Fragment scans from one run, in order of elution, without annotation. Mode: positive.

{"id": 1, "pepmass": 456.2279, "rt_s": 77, "ions": [[456.232, 100.00], [88.113, 92.77], [320.917, 50.49], [438.970, 32.20], [208.951, 19.02], [98.985, 14.79], [318.915, 12.96], [439.005, 6.83], [320.944, 3.89], [210.943, 3.16], [280.222, 2.73], [358.955, 2.06]]}

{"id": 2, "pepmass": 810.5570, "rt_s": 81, "ions": [[810.556, 100.00], [793.538, 11.41], [291.230, 2.05], [807.969, 1.79], [309.190, 1.48], [133.085, 1.43], [713.541, 1.25], [705.486, 1.14], [398.906, 0.96], [286.941, 0.79], [700.888, 0.71], [687.457, 0.70], [89.062, 0.61], [177.107, 0.60]]}

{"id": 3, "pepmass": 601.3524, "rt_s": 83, "ions": [[100.113, 100.00], [541.166, 68.23], [416.269, 59.84], [415.268, 55.76], [541.051, 36.37], [541.113, 18.19], [310.181, 13.77], [584.451, 9.45], [355.076, 7.37], [59.074, 3.01], [55.056, 2.90]]}

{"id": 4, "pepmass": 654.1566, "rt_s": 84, "ions": [[654.165, 100.00], [542.188, 10.57], [544.188, 6.05], [531.852, 5.98], [272.256, 5.35], [540.206, 4.52], [332.257, 3.54], [327.063, 3.52], [573.835, 3.11], [551.866, 3.04], [240.230, 3.01], [286.308, 2.19], [162.070, 0.82]]}

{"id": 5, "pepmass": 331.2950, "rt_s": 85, "ions": [[331.297, 100.00], [314.146, 99.12], [150.027, 47.61], [98.984, 46.07], [149.025, 44.68], [176.991, 34.18], [240.239, 23.43], [253.004, 21.63], [91.052, 21.22], [254.996, 20.51], [92.057, 16.15], [174.992, 15.99], [91.062, 12.98], [286.233, 11.51]]}

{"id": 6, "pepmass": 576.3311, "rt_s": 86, "ions": [[576.331, 100.00], [88.113, 33.20], [496.418, 26.12], [479.400, 14.10], [559.396, 5.12], [349.979, 3.24], [258.991, 2.79], [177.113, 1.73]]}

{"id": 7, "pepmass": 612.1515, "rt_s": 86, "ions": [[612.149, 100.00], [500.186, 10.31], [290.241, 5.73], [498.196, 2.86], [498.176, 2.76], [156.177, 1.75], [502.181, 1.72], [288.249, 1.41], [254.282, 1.33], [288.235, 1.20], [502.266, 1.15], [289.253, 0.87], [498.229, 0.86], [502.274, 0.57]]}

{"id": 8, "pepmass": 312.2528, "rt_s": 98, "ions": [[312.254, 100.00], [295.189, 45.70], [183.103, 26.95], [221.112, 18.24], [121.064, 16.04], [88.114, 11.40], [116.036, 7.85], [175.115, 6.11], [275.871, 4.84], [277.180, 3.64], [267.144, 3.57], [73.028, 3.11], [165.087, 2.81], [133.086, 2.52]]}

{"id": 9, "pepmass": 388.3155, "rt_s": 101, "ions": [[301.291, 100.00], [388.314, 39.16], [300.291, 38.18], [59.063, 21.96], [129.057, 18.64], [259.188, 18.10], [330.330, 11.48], [371.306, 10.53], [371.216, 9.64], [371.232, 9.35], [88.115, 8.24], [330.315, 7.28], [101.082, 6.58], [371.330, 6.53]]}

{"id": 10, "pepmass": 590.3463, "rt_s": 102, "ions": [[590.348, 100.00], [88.113, 30.57], [510.435, 24.41], [493.410, 15.20], [530.180, 3.39], [283.172, 2.83], [477.047, 2.68], [573.409, 2.35], [427.302, 2.03], [177.112, 1.87], [555.359, 1.65], [300.288, 1.46], [555.337, 1.32], [133.083, 1.30]]}

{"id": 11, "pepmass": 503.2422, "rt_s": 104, "ions": [[503.244, 100.00], [380.946, 37.82], [119.086, 28.10], [320.885, 23.80], [105.073, 21.00], [323.223, 20.91], [300.292, 17.27], [338.968, 15.30], [382.919, 13.00], [362.945, 12.66], [420.964, 10.22], [398.941, 9.95], [336.942, 6.10], [293.092, 5.69]]}

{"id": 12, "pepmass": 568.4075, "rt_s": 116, "ions": [[510.355, 100.00], [568.407, 13.66], [184.073, 12.38], [492.343, 7.73], [104.107, 2.47]]}

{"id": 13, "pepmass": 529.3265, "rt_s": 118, "ions": [[529.327, 100.00], [492.346, 12.63], [104.107, 10.87], [499.792, 7.12], [327.288, 5.94], [492.278, 5.23], [309.214, 3.46], [445.200, 3.38], [184.073, 2.54], [162.947, 2.40], [260.921, 2.27], [500.287, 2.01], [489.216, 1.99], [316.949, 1.80]]}

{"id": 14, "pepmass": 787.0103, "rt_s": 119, "ions": [[532.338, 100.00], [473.263, 24.38], [787.011, 20.95], [533.336, 11.21], [104.107, 2.41]]}

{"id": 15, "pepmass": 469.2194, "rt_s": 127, "ions": [[59.064, 100.00], [283.182, 78.60], [452.370, 66.94], [284.180, 64.55], [286.839, 35.54], [304.993, 25.67], [242.896, 22.89], [451.303, 17.83], [409.111, 16.98], [364.965, 16.04], [89.061, 15.85], [450.906, 13.37], [409.015, 12.73], [133.086, 12.72]]}

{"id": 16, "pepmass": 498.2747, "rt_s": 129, "ions": [[498.275, 100.00], [88.113, 90.62], [372.969, 16.42], [344.938, 3.77], [316.911, 2.34], [438.206, 1.84]]}

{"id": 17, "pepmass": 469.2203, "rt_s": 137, "ions": [[469.227, 100.00], [59.063, 33.15], [283.172, 13.37], [411.176, 13.33], [284.182, 10.16], [408.921, 9.97], [133.086, 4.74], [283.193, 4.61], [451.225, 3.49], [320.947, 2.45], [409.035, 1.66], [302.942, 1.43], [260.907, 1.33], [89.062, 0.78]]}

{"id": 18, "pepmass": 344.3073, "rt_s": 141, "ions": [[344.308, 100.00], [327.078, 18.62], [268.300, 17.10], [327.007, 10.28], [98.985, 4.47], [251.001, 4.07], [58.068, 3.71], [174.993, 3.53], [327.203, 1.91], [88.112, 1.18], [251.047, 1.11], [153.070, 0.92], [215.025, 0.70], [228.095, 0.65]]}

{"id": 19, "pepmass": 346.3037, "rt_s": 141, "ions": [[346.304, 100.00], [329.006, 21.81], [268.300, 15.47], [98.984, 12.27], [174.993, 7.01], [252.996, 6.66], [58.068, 3.84], [176.987, 3.57], [251.004, 3.45], [329.075, 3.35], [286.199, 1.95], [311.221, 1.38], [88.113, 1.35], [259.284, 1.35]]}

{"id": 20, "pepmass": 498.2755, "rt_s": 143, "ions": [[498.274, 100.00], [88.112, 80.96], [372.971, 29.59], [399.248, 7.05], [344.954, 3.93], [385.003, 3.56], [463.102, 2.60], [344.927, 2.25], [315.932, 2.15], [229.280, 1.83], [333.932, 1.66]]}

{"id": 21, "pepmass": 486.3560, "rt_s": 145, "ions": [[486.351, 100.00], [88.114, 44.12], [469.195, 6.59], [321.962, 5.95], [100.115, 4.98], [399.248, 4.97], [325.322, 4.49], [322.015, 2.98], [132.135, 2.86], [258.278, 1.33]]}

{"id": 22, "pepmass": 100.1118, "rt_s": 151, "ions": [[55.058, 100.00], [100.114, 83.11], [83.088, 80.81], [53.043, 2.76]]}

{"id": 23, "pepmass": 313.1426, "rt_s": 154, "ions": [[149.024, 100.00], [91.055, 72.66], [205.084, 40.50], [296.218, 6.87], [239.079, 3.08], [271.941, 2.47]]}

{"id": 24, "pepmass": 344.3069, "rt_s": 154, "ions": [[344.309, 100.00], [268.300, 15.54], [327.077, 10.41], [58.068, 3.25], [327.007, 3.08], [98.986, 1.38], [251.000, 1.24], [174.993, 1.11], [120.057, 0.63], [327.201, 0.50]]}

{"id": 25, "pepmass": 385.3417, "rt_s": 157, "ions": [[385.341, 100.00], [340.282, 19.27], [367.292, 11.68], [319.979, 10.90], [256.950, 7.33], [256.130, 7.32], [88.110, 7.15], [59.062, 5.77], [324.316, 5.49], [280.974, 5.11], [255.129, 2.43]]}

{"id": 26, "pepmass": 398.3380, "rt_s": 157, "ions": [[398.338, 100.00], [59.064, 76.56], [88.115, 11.90], [100.113, 5.68], [381.368, 4.03], [165.006, 2.65], [88.121, 1.94]]}

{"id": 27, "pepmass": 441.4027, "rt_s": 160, "ions": [[88.114, 100.00], [102.127, 89.64], [328.318, 44.47], [383.304, 25.62], [256.259, 19.64], [100.110, 11.05], [321.230, 8.80], [424.317, 7.58], [214.946, 7.19], [200.961, 6.95], [354.252, 6.93], [354.326, 6.93], [214.999, 5.40], [172.934, 4.84]]}

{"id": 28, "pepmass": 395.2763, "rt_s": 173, "ions": [[395.276, 100.00], [337.288, 11.55], [274.937, 5.39], [214.959, 4.61], [335.161, 3.45], [334.974, 3.45], [230.931, 2.87], [228.920, 2.85], [195.121, 2.64], [274.925, 2.08], [100.115, 1.89], [335.024, 1.15], [88.121, 0.59]]}

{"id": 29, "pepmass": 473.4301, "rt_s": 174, "ions": [[88.113, 100.00], [413.270, 86.25], [473.431, 80.35], [323.253, 15.56], [353.003, 13.01], [353.241, 9.77], [413.303, 7.04], [315.176, 6.15], [315.188, 3.08]]}

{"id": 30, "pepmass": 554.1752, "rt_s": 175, "ions": [[371.101, 100.00], [355.069, 81.84], [281.052, 23.83], [223.064, 23.75], [554.176, 23.16], [266.999, 21.36], [207.033, 11.33], [537.151, 8.88], [519.137, 5.50], [297.083, 4.93], [341.015, 3.10], [429.087, 3.01], [537.438, 2.91], [73.048, 2.50]]}

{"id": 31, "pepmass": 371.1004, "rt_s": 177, "ions": [[266.999, 100.00], [371.103, 86.33], [355.061, 51.42], [250.967, 32.32], [73.050, 30.93], [355.083, 29.79], [59.064, 26.27], [355.072, 23.82], [129.060, 19.26], [281.052, 17.35], [271.944, 7.58], [241.183, 7.14], [329.980, 6.26], [178.999, 6.15]]}

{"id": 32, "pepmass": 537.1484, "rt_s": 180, "ions": [[371.099, 100.00], [355.073, 79.35], [281.049, 47.07], [372.948, 32.23], [266.996, 32.03], [416.026, 24.30], [484.861, 18.66], [207.028, 18.29], [414.948, 17.26], [223.066, 13.84], [520.112, 9.66], [474.922, 9.23], [432.877, 8.82], [416.934, 8.65]]}

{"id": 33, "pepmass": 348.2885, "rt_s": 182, "ions": [[330.997, 100.00], [98.986, 39.84], [176.994, 39.69], [201.114, 16.92], [113.063, 14.80], [276.899, 13.24], [88.122, 13.07], [252.998, 12.65], [129.053, 11.29], [183.988, 10.79], [287.931, 10.13], [265.201, 9.72], [331.182, 7.24], [228.023, 6.00]]}

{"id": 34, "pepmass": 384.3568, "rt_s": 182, "ions": [[255.120, 100.00], [59.065, 41.62], [310.207, 39.80], [227.131, 30.27], [88.112, 28.11], [288.925, 25.60], [288.937, 21.34], [121.100, 20.73], [201.129, 14.24], [326.283, 13.60], [367.238, 9.62], [297.175, 8.66], [88.122, 4.71], [165.085, 3.23]]}

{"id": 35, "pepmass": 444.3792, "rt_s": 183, "ions": [[444.379, 100.00], [59.063, 30.62], [310.212, 19.84], [427.301, 8.01], [315.180, 6.06], [309.211, 5.76], [384.241, 3.85], [100.112, 3.60], [309.186, 3.25], [384.256, 2.35], [399.261, 1.94], [175.914, 1.65], [427.328, 1.43], [165.091, 1.42]]}

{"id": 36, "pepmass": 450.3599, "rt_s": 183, "ions": [[433.205, 100.00], [450.357, 53.58], [283.259, 44.76], [59.063, 41.73], [432.873, 20.33], [88.114, 19.87], [155.070, 16.90], [415.035, 16.59], [368.284, 13.54], [390.248, 12.87], [367.205, 12.49], [363.208, 12.42], [327.230, 11.78], [275.161, 10.80]]}

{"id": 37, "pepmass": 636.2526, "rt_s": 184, "ions": [[636.248, 100.00], [463.003, 77.00], [525.003, 41.63], [541.043, 30.74], [100.113, 28.64], [384.968, 21.61], [446.986, 17.46], [592.165, 16.08], [515.941, 11.25], [601.087, 6.75], [367.270, 6.33]]}

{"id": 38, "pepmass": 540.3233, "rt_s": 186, "ions": [[540.324, 100.00], [88.113, 75.24], [480.225, 55.86], [505.077, 6.16], [420.208, 5.36], [367.278, 3.42], [327.200, 3.23], [406.180, 3.08], [489.061, 2.82], [481.227, 2.80], [196.071, 2.50], [523.120, 2.33], [480.286, 2.24], [133.084, 2.06]]}

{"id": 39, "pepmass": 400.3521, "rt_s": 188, "ions": [[88.113, 100.00], [271.154, 43.09], [383.277, 42.33], [311.295, 22.06], [59.063, 21.17], [165.090, 6.11], [121.064, 5.54], [100.115, 4.76], [88.078, 4.62], [339.968, 4.28], [133.086, 3.83], [299.164, 3.63], [199.072, 3.12], [89.059, 2.77]]}

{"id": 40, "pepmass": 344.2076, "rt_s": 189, "ions": [[327.078, 100.00], [327.006, 34.57], [98.986, 17.27], [251.002, 14.03], [174.991, 12.87], [268.299, 9.29], [153.069, 7.07], [233.037, 7.07], [215.028, 6.22], [251.039, 5.11], [327.205, 4.96], [175.006, 3.63], [152.061, 3.19], [327.182, 2.34]]}

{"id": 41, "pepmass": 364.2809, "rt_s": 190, "ions": [[364.281, 100.00], [329.296, 97.27], [347.304, 63.72], [296.295, 38.62], [255.258, 16.49], [327.296, 11.88], [328.298, 8.37], [253.250, 7.35], [95.086, 6.30], [88.109, 5.71], [149.019, 5.34], [273.273, 4.82], [254.253, 4.27], [58.078, 4.08]]}

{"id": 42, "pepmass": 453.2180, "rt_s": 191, "ions": [[327.082, 100.00], [453.217, 78.47], [435.287, 61.72], [369.126, 51.32], [327.290, 47.75], [411.165, 33.33], [368.281, 16.06], [435.884, 11.65], [327.307, 10.10], [100.114, 6.28], [435.256, 5.82], [411.198, 2.83]]}

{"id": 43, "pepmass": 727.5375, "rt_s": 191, "ions": [[667.518, 100.00], [727.542, 41.58], [309.211, 23.29], [443.271, 16.08], [383.252, 13.72], [401.259, 12.27], [635.478, 5.91], [635.506, 4.66], [653.480, 3.97], [653.500, 2.88], [383.183, 2.12], [367.280, 2.07], [323.223, 2.02]]}

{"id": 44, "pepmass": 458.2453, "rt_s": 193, "ions": [[458.240, 100.00], [324.189, 66.85], [327.290, 59.33], [205.998, 27.08], [398.221, 23.01], [324.228, 22.64], [440.244, 22.00], [88.116, 13.77], [440.218, 13.20], [324.169, 11.32], [327.278, 7.59], [113.955, 2.24]]}

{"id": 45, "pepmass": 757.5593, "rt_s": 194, "ions": [[413.266, 100.00], [757.555, 26.86], [367.287, 3.95]]}

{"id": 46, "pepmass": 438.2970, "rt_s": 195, "ions": [[421.272, 100.00], [169.026, 84.33], [438.299, 24.96], [113.000, 18.15]]}

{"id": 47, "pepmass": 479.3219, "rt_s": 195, "ions": [[479.324, 100.00], [88.113, 69.24], [59.063, 22.94], [89.117, 17.07], [383.233, 2.94], [358.960, 2.63], [309.219, 1.76]]}

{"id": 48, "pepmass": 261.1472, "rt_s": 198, "ions": [[98.976, 100.00], [158.997, 30.20], [140.003, 29.03], [99.980, 25.66], [159.997, 24.24], [141.040, 21.81], [201.062, 20.39], [159.039, 17.70], [160.040, 12.12], [141.010, 9.48], [139.001, 7.53], [200.065, 6.77], [99.014, 6.36], [101.010, 4.82]]}

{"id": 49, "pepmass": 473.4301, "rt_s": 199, "ions": [[88.113, 100.00], [473.431, 81.45], [413.268, 54.30], [88.074, 4.78], [301.136, 2.74]]}

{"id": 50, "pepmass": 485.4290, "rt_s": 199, "ions": [[485.432, 100.00], [100.113, 67.24], [444.259, 28.27], [412.265, 5.87], [324.231, 5.62], [83.088, 4.80], [55.054, 2.49], [231.080, 1.58], [468.424, 1.50], [443.264, 1.46], [427.276, 1.43]]}

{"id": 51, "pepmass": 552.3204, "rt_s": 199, "ions": [[132.137, 100.00], [100.115, 82.76], [371.110, 49.02], [459.017, 27.27], [445.135, 26.85], [517.182, 21.71], [492.305, 7.06]]}

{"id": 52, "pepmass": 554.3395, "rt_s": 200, "ions": [[554.343, 100.00], [102.129, 91.41], [355.069, 32.76], [537.302, 27.12], [537.401, 20.94], [297.079, 20.18], [371.099, 17.40], [281.051, 16.82], [371.116, 12.89], [100.109, 5.02], [519.302, 4.57], [223.056, 4.50], [101.112, 4.03], [88.111, 3.77]]}

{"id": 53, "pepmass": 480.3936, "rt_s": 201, "ions": [[480.395, 100.00], [88.113, 87.50], [89.116, 31.01], [59.063, 21.46], [169.028, 4.87], [90.120, 3.89], [372.969, 3.43], [371.089, 3.33], [421.276, 2.84], [149.025, 2.83], [463.387, 2.23], [463.132, 2.12], [60.064, 2.10], [439.324, 2.07]]}

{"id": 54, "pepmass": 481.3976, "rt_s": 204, "ions": [[481.395, 100.00], [421.275, 66.80], [88.113, 66.06], [169.024, 49.49], [257.001, 26.49], [89.116, 26.25], [112.999, 12.78], [59.063, 7.70], [90.120, 6.66], [327.293, 6.34], [422.271, 6.17], [421.065, 6.17], [421.194, 4.11], [378.945, 3.90]]}

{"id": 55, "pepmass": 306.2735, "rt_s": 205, "ions": [[88.114, 100.00], [219.177, 36.28], [113.062, 20.15], [158.008, 15.68], [73.067, 7.90], [183.991, 7.52], [260.253, 6.71], [143.152, 6.63], [98.977, 6.44], [289.239, 4.71], [264.137, 4.51], [220.973, 4.12], [205.096, 3.97], [202.006, 3.94]]}

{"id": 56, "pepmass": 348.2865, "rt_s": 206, "ions": [[348.290, 100.00], [331.008, 93.37], [98.986, 52.26], [252.996, 33.80], [176.988, 33.51], [113.058, 18.40], [313.265, 14.51], [331.281, 13.26], [265.159, 12.36], [255.003, 12.12], [112.078, 11.89], [86.100, 7.33], [331.249, 6.63], [290.164, 6.21]]}

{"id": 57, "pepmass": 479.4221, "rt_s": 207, "ions": [[88.114, 100.00], [89.117, 25.00]]}

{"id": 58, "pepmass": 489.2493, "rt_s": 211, "ions": [[489.251, 100.00], [317.107, 64.79], [429.080, 36.60], [204.980, 29.03], [377.128, 22.20], [472.332, 20.32], [273.115, 12.88], [160.990, 12.85], [410.894, 8.43], [308.930, 7.31], [99.089, 7.24], [169.087, 6.76], [454.368, 6.65], [400.993, 6.24]]}

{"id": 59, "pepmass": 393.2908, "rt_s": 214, "ions": [[149.023, 100.00], [150.026, 91.55], [393.293, 83.50], [151.028, 63.43], [281.169, 13.05], [167.034, 12.05], [168.037, 11.85], [169.038, 10.36], [280.158, 5.44], [71.087, 3.78], [263.159, 3.48], [113.133, 3.48], [272.947, 3.44], [57.073, 3.34]]}

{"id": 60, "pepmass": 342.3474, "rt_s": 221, "ions": [[284.295, 100.00], [59.063, 68.31], [314.341, 26.93], [324.327, 12.06], [88.113, 6.24], [180.976, 2.83], [301.145, 2.58], [240.985, 2.31]]}

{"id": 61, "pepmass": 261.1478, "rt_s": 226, "ions": [[98.976, 100.00], [158.995, 26.73], [159.034, 23.96], [160.038, 23.48], [140.003, 22.23], [99.980, 18.45], [141.005, 18.27], [141.039, 16.70], [159.999, 15.83], [201.021, 9.04], [200.947, 8.41], [201.099, 8.41], [201.067, 6.07], [54.991, 4.15]]}

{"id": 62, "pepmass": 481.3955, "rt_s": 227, "ions": [[327.288, 100.00], [88.114, 84.37], [89.117, 51.28], [257.002, 27.47], [421.251, 13.27], [430.086, 10.73], [373.965, 10.00], [360.861, 9.83], [258.944, 8.32], [380.201, 5.04], [285.301, 4.37], [284.284, 4.36], [214.985, 3.79], [88.077, 3.64]]}

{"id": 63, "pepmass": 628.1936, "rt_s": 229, "ions": [[371.102, 100.00], [355.070, 99.71], [628.193, 64.99], [445.119, 27.91], [266.999, 27.71], [223.063, 23.61], [281.051, 21.55], [341.018, 18.53], [429.088, 16.25], [207.033, 8.22], [297.085, 7.74], [593.155, 6.06], [611.169, 5.89], [73.048, 2.70]]}

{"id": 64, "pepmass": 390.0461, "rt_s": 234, "ions": [[271.940, 100.00], [348.987, 94.09], [244.904, 80.32], [355.076, 36.91], [355.233, 36.91], [349.071, 34.86], [241.945, 34.84], [371.905, 28.78], [149.023, 27.34], [329.999, 27.12], [373.311, 25.24], [269.895, 24.52], [373.323, 21.63], [152.990, 18.46]]}

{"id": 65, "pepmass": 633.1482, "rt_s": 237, "ions": [[633.152, 100.00], [242.286, 22.28], [243.285, 13.88], [376.092, 3.13], [357.065, 3.05], [374.098, 2.67], [358.082, 2.13], [373.100, 1.78], [450.841, 1.71], [573.075, 1.10], [484.356, 1.01], [359.065, 0.87], [225.066, 0.86], [572.857, 0.83]]}

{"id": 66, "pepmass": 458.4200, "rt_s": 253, "ions": [[398.297, 100.00], [88.114, 50.93], [458.420, 40.99], [397.293, 19.31], [286.172, 12.79], [173.039, 11.19], [441.320, 8.94], [155.032, 6.77], [285.167, 6.38], [156.035, 5.17], [423.269, 5.11], [398.142, 4.71], [398.194, 4.48], [132.139, 3.53]]}

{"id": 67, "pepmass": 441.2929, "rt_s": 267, "ions": [[441.298, 100.00], [320.977, 5.92], [383.321, 5.80], [172.942, 4.79], [335.132, 4.59], [383.303, 4.46], [339.007, 4.19], [256.999, 4.02], [260.956, 3.86], [232.998, 3.82], [318.988, 3.66], [380.950, 3.56], [381.077, 3.34], [258.933, 3.30]]}

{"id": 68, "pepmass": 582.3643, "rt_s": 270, "ions": [[582.369, 100.00], [88.113, 37.67], [522.103, 2.99], [522.081, 1.49], [504.789, 1.17], [360.319, 0.99], [341.006, 0.97], [547.259, 0.92], [281.045, 0.88], [413.267, 0.80]]}

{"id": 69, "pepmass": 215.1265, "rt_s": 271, "ions": [[113.951, 100.00], [154.976, 68.85], [69.962, 14.10], [131.960, 13.21], [71.942, 8.51], [174.009, 8.34], [173.128, 7.84], [155.975, 4.25], [54.944, 3.88], [154.932, 3.41], [113.990, 3.38], [155.999, 2.13], [198.129, 2.06]]}

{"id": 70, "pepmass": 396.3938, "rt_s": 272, "ions": [[59.063, 100.00], [396.394, 86.08], [88.113, 13.06], [284.163, 12.99], [379.289, 9.44], [295.191, 5.98], [351.336, 4.89], [172.033, 3.91], [379.310, 3.39], [118.119, 3.38], [154.030, 3.24], [100.112, 2.61], [153.100, 2.46], [231.930, 2.27]]}

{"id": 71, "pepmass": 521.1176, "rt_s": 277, "ions": [[281.052, 100.00], [223.056, 43.38], [424.838, 22.53], [400.893, 22.51], [207.036, 21.57], [356.889, 20.65], [503.112, 19.62], [382.815, 17.11], [460.925, 13.42], [442.828, 13.15], [299.062, 12.96], [102.127, 11.36], [326.966, 11.29], [398.839, 11.22]]}

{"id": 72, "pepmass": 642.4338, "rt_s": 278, "ions": [[625.417, 100.00], [505.351, 94.68], [642.431, 87.11], [385.299, 69.14], [487.341, 32.18], [239.238, 28.22], [105.070, 8.30], [582.283, 8.23], [369.164, 2.62], [95.087, 2.49], [129.053, 2.42], [367.278, 2.29], [367.293, 2.29], [251.186, 2.16]]}

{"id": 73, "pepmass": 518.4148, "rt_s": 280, "ions": [[518.420, 100.00], [100.113, 56.49], [483.367, 17.91], [83.088, 7.61], [501.361, 7.12], [460.258, 6.82], [421.365, 6.52], [127.073, 5.15], [88.115, 4.85], [399.276, 4.76], [241.153, 3.70], [128.091, 2.70], [501.229, 1.78], [435.258, 1.66]]}

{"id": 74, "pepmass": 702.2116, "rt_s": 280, "ions": [[702.212, 100.00], [355.069, 57.03], [371.101, 55.42], [429.088, 41.04], [445.118, 38.70], [341.016, 29.44], [281.051, 19.75], [223.063, 12.48], [266.998, 12.23], [667.178, 11.32], [297.081, 9.11], [207.032, 4.81], [519.137, 4.05], [315.094, 2.19]]}

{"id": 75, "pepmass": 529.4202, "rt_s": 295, "ions": [[529.426, 100.00], [59.063, 39.16], [139.119, 4.83], [139.095, 1.61]]}

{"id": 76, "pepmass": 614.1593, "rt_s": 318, "ions": [[614.161, 100.00], [281.050, 66.41], [283.050, 60.94], [357.068, 60.69], [299.080, 36.23], [355.070, 34.72], [297.083, 32.64], [597.134, 29.91], [282.051, 29.61], [356.070, 19.32], [223.063, 16.61], [298.084, 14.06], [207.032, 11.85], [225.062, 10.61]]}

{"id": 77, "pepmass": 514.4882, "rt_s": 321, "ions": [[413.267, 100.00], [88.113, 83.34], [497.334, 64.20], [270.312, 39.44], [328.198, 39.10], [270.322, 31.56], [436.895, 30.10], [496.444, 24.05], [329.203, 19.59], [229.168, 16.35], [100.114, 14.40], [102.125, 10.91], [454.328, 7.67], [133.092, 4.15]]}

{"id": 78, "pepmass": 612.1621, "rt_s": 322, "ions": [[612.163, 100.00], [355.070, 88.28], [281.050, 78.61], [297.084, 40.55], [223.063, 21.52], [371.101, 13.81], [595.141, 12.72], [207.032, 12.67], [266.993, 6.78], [299.061, 6.13], [267.008, 4.69], [265.019, 4.64], [373.073, 3.92], [415.034, 2.85]]}

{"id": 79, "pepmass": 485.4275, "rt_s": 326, "ions": [[485.431, 100.00], [59.062, 25.02], [270.315, 18.96], [285.181, 12.98], [467.468, 11.08]]}

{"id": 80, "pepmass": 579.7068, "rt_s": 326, "ions": [[88.114, 100.00], [579.709, 54.00], [271.315, 22.81], [253.253, 22.04], [270.313, 15.19], [123.119, 10.25]]}

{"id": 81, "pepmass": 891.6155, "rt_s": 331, "ions": [[614.520, 100.00], [874.550, 18.36], [613.516, 17.24], [327.288, 3.67], [328.293, 2.95]]}

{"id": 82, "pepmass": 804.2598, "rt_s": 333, "ions": [[804.267, 100.00], [413.265, 42.33], [414.270, 41.36], [301.141, 1.79]]}

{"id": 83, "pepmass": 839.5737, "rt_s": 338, "ions": [[579.534, 100.00], [839.575, 17.99], [822.548, 10.19], [449.360, 4.93]]}

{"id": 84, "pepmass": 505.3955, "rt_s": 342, "ions": [[59.064, 100.00], [392.291, 38.53], [404.208, 29.34], [393.119, 28.95], [391.299, 28.86], [150.026, 17.88], [114.089, 15.58], [130.085, 11.09], [488.224, 10.75], [445.108, 10.26], [418.281, 9.95], [385.034, 9.54], [88.116, 9.13], [262.974, 7.89]]}

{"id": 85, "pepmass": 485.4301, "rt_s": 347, "ions": [[485.434, 100.00], [59.063, 30.62], [412.264, 7.88], [425.357, 5.60], [88.112, 4.98], [467.823, 3.92], [425.326, 3.20], [172.981, 3.06], [259.976, 2.92], [365.113, 2.47], [468.322, 2.24], [468.391, 2.24], [423.866, 2.13], [411.266, 2.10]]}

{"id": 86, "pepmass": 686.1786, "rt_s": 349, "ions": [[355.070, 100.00], [371.100, 74.78], [281.050, 31.36], [431.088, 28.41], [341.014, 25.27], [267.003, 24.19], [579.107, 21.50], [445.130, 17.68], [429.081, 16.20], [223.068, 15.02], [297.086, 14.92], [626.325, 12.58], [357.065, 11.61], [669.421, 11.56]]}

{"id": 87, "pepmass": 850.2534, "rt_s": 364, "ions": [[850.247, 100.00], [355.070, 36.52], [371.101, 25.32], [445.121, 16.16], [815.213, 13.23], [429.089, 12.62], [341.019, 10.55], [790.495, 9.72], [281.052, 8.23], [503.106, 4.79], [266.999, 4.07], [297.083, 3.04], [519.139, 2.93], [223.063, 2.93]]}

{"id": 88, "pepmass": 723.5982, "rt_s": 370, "ions": [[723.598, 100.00], [664.523, 26.20], [540.529, 13.18], [664.568, 2.45], [510.518, 2.44], [516.503, 1.44], [534.521, 0.73]]}

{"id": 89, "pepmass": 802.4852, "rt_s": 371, "ions": [[802.497, 100.00], [715.456, 41.70], [532.237, 20.56], [445.203, 16.60], [223.970, 3.42], [227.133, 3.37], [715.507, 2.13], [772.513, 2.07], [579.529, 1.43], [772.539, 1.38], [463.210, 1.28], [455.322, 0.95]]}

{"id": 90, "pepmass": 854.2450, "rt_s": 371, "ions": [[854.242, 100.00], [357.067, 12.96], [819.212, 10.54], [373.099, 8.24], [355.066, 7.50], [356.069, 6.91], [447.118, 6.29], [358.067, 5.15], [371.102, 4.67], [431.088, 4.25], [359.068, 3.92], [372.103, 3.51], [579.537, 3.48], [343.020, 3.37]]}

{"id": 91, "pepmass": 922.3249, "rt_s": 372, "ions": [[596.981, 100.00], [88.114, 98.83], [887.274, 69.66], [802.485, 49.71], [532.445, 35.98], [749.068, 32.00], [580.534, 28.17], [727.152, 21.02], [579.522, 18.77], [532.223, 17.99]]}

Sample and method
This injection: run type: standard; material: lipid standards
Study: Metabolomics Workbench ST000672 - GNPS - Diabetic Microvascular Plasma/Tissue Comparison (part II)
